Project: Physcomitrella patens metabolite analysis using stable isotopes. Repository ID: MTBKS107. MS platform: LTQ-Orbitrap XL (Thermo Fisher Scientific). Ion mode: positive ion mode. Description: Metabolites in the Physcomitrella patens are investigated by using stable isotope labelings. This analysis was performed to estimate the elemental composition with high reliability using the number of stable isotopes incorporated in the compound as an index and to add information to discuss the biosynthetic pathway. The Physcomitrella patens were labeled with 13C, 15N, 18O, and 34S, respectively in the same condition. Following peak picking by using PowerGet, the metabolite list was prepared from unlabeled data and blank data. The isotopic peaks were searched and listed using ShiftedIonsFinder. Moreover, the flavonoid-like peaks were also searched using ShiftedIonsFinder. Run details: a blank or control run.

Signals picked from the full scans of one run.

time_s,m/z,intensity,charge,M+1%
2460,313.237,7.8e3,-,-
2460,584.215,4.2e3,-,-
2460,127.506,3.8e3,-,-
2460,648.396,3.4e3,-,-
2463,183.988,5.2e3,-,-
2463,650.411,3.2e3,-,-
2463,464.358,3.2e3,-,-
2463,141.091,3.1e3,-,-
2465,435.360,5.1e3,-,-
2465,561.387,4.0e3,-,-
2465,257.211,4.0e3,-,-
2465,658.236,3.8e3,-,-
2465,299.913,3.1e3,-,-
2468,709.488,9.6e3,1,36
2468,432.332,5.1e3,-,-
2468,195.091,4.4e3,-,-
2468,486.306,3.6e3,-,-
2470,205.017,6.2e3,-,-
2470,530.333,3.9e3,-,-
2470,402.304,3.1e3,-,-
2473,480.426,8.5e3,-,-
2473,273.254,7.7e3,-,-
2473,515.325,6.0e3,-,-
2473,376.269,6.0e3,-,-
2473,481.164,5.6e3,-,-
2473,358.223,3.6e3,-,-
2473,530.369,3.4e3,-,-
2473,634.416,3.2e3,-,-
2476,102.034,4.5e3,-,-
2476,378.212,4.0e3,-,-
2476,271.209,4.0e3,-,-
2476,428.338,3.5e3,-,-
2476,433.299,3.4e3,-,-
2476,414.285,3.2e3,-,-
2478,756.539,3.4e3,-,-
2481,560.383,1.6e4,-,-
2481,521.118,3.6e3,-,-
2481,386.290,3.5e3,-,-
2481,534.364,3.1e3,-,-
2483,299.182,7.9e3,-,-
2483,753.514,3.9e3,-,-
2483,604.369,3.4e3,-,-
2486,582.365,5.7e3,-,-
2486,452.395,4.1e3,-,-
2488,296.038,4.0e3,-,-
2488,226.155,3.6e3,-,-
2488,130.522,3.2e3,-,-
2488,209.154,3.1e3,-,-
2491,399.358,1.6e4,-,-
2491,278.248,1.6e4,-,-
2491,280.129,9.5e3,-,-
2491,341.316,7.9e3,-,-
2491,163.148,3.7e3,-,-
2491,196.910,3.3e3,-,-
2494,280.126,1.3e4,-,-
2494,512.273,9.4e3,-,-
2494,173.132,7.7e3,-,-
2494,386.327,6.5e3,-,-
2494,198.061,6.1e3,-,-
2496,244.227,1.1e4,-,-
2496,372.347,6.6e3,-,-
2496,271.151,5.0e3,-,-
2496,330.300,3.9e3,-,-
2499,227.164,4.5e3,-,-
2499,360.202,3.4e3,-,-
2501,245.194,5.5e3,-,-
2501,590.390,3.5e3,-,-
2504,755.536,7.9e3,-,-
2504,314.269,3.8e3,-,-
2506,338.171,6.5e3,-,-
2506,414.322,4.4e3,-,-
2506,470.288,3.3e3,-,-
2509,405.268,3.6e3,-,-
2512,584.187,6.0e3,-,-
2512,420.296,4.1e3,-,-
2514,344.270,1.1e4,-,-
2514,269.211,4.9e3,-,-
2514,472.327,4.6e3,-,-
2514,650.375,3.8e3,-,-
2514,550.359,3.7e3,-,-
2514,517.050,3.6e3,-,-
2514,388.306,3.4e3,-,-
2514,181.122,3.3e3,-,-
2517,489.257,1.3e4,-,-
2517,332.331,9.2e3,-,-
2517,281.123,9.0e3,-,-
2517,198.062,5.4e3,-,-
2517,468.332,5.4e3,-,-
2517,424.291,3.8e3,-,-
2517,562.322,3.7e3,-,-
2519,102.034,3.8e3,-,-
2519,284.331,3.7e3,-,-
2522,416.337,3.7e3,-,-
2525,195.090,3.9e3,-,-
2527,416.301,7.1e3,-,-
2530,391.252,3.3e3,-,-
2532,483.153,3.4e3,-,-
2532,504.281,3.3e3,-,-
2535,450.306,9.7e3,-,-
2535,183.988,4.7e3,-,-
2535,184.485,3.4e3,-,-
2535,626.391,3.3e3,-,-
2535,664.390,3.2e3,-,-
2535,184.112,3.1e3,-,-
2537,344.280,3.7e3,-,-
2537,496.421,3.1e3,-,-
2540,650.470,8.0e3,-,-
2540,198.064,5.4e3,-,-
2540,472.291,3.2e3,-,-
2540,523.331,3.1e3,-,-
2543,384.311,3.8e3,-,-
2543,630.204,3.3e3,-,-
2543,602.427,3.1e3,-,-
2545,227.201,4.5e3,-,-
2545,544.385,3.3e3,-,-
2545,486.306,3.2e3,-,-
2548,604.409,1.1e4,-,-
2548,402.228,9.9e3,-,-
2548,532.355,8.1e3,-,-
2548,346.295,5.3e3,-,-
2550,524.452,5.9e3,-,-
2550,342.254,5.4e3,-,-
2553,394.280,3.8e3,-,-
2553,306.191,3.5e3,-,-
2553,368.316,3.2e3,-,-
2556,482.369,7.6e3,-,-
2558,314.342,1.4e4,-,-
2561,578.317,4.2e3,-,-
2561,473.244,4.0e3,-,-
2563,184.933,1.0e4,-,-
2563,311.222,5.0e3,-,-
2563,198.067,4.8e3,-,-
2563,409.031,4.2e3,-,-
2563,606.349,3.9e3,-,-
2563,462.361,3.7e3,-,-
2563,616.442,3.7e3,-,-
2563,317.090,3.7e3,-,-
2563,588.374,3.3e3,-,-
2563,692.422,3.3e3,-,-
2563,390.340,3.2e3,-,-
2566,365.290,1.1e4,-,-
2566,410.348,1.0e4,-,-
2566,469.251,6.8e3,-,-
2566,530.369,4.5e3,-,-
2566,476.358,3.6e3,-,-
2566,299.258,3.5e3,-,-
2566,313.929,3.4e3,-,-
2566,622.380,3.4e3,-,-
2568,478.265,3.6e3,-,-
2571,676.427,4.0e3,-,-
2571,458.275,3.2e3,-,-
2574,369.384,1.1e4,-,-
2574,648.435,6.8e3,-,-
2574,287.201,5.0e3,-,-
2574,306.264,4.3e3,-,-
2574,271.151,3.9e3,-,-
2574,125.986,3.3e3,-,-
2574,685.187,3.1e3,-,-
2579,346.285,6.3e3,-,-
2579,280.263,5.8e3,-,-
2579,376.288,5.0e3,-,-
2579,604.369,4.7e3,-,-
2579,400.306,4.0e3,-,-
2579,530.333,3.8e3,-,-
2579,669.173,3.8e3,-,-
2579,522.364,3.4e3,-,-
2579,226.155,3.1e3,-,-
2581,516.317,4.9e3,-,-
2581,483.153,4.1e3,-,-
2581,232.980,3.6e3,-,-
2581,516.042,3.3e3,-,-
2584,373.259,1.0e4,-,-
2584,359.261,8.3e3,-,-
2584,404.301,5.1e3,-,-
2584,574.359,4.7e3,-,-
2584,239.983,3.3e3,-,-
2584,732.224,3.3e3,-,-
2586,294.243,7.4e3,-,-
2586,502.338,7.0e3,-,-
2586,371.156,6.4e3,-,-
2586,198.069,5.8e3,-,-
2586,418.317,5.2e3,-,-
2586,586.200,4.7e3,-,-
2586,339.301,4.6e3,-,-
2586,1121.998,4.0e3,-,-
2586,507.336,3.9e3,-,-
2586,664.391,3.9e3,-,-
2586,472.436,3.7e3,-,-
2586,344.243,3.6e3,-,-
2586,198.907,3.6e3,-,-
2586,590.390,3.2e3,-,-
2586,382.243,3.2e3,-,-
2589,378.212,4.7e3,-,-
2589,550.359,4.4e3,-,-
2589,544.348,4.2e3,-,-
2589,484.312,3.1e3,-,-
2592,384.311,4.9e3,-,-
2594,280.129,8.0e3,-,-
2594,430.317,6.3e3,-,-
2594,259.029,4.4e3,-,-
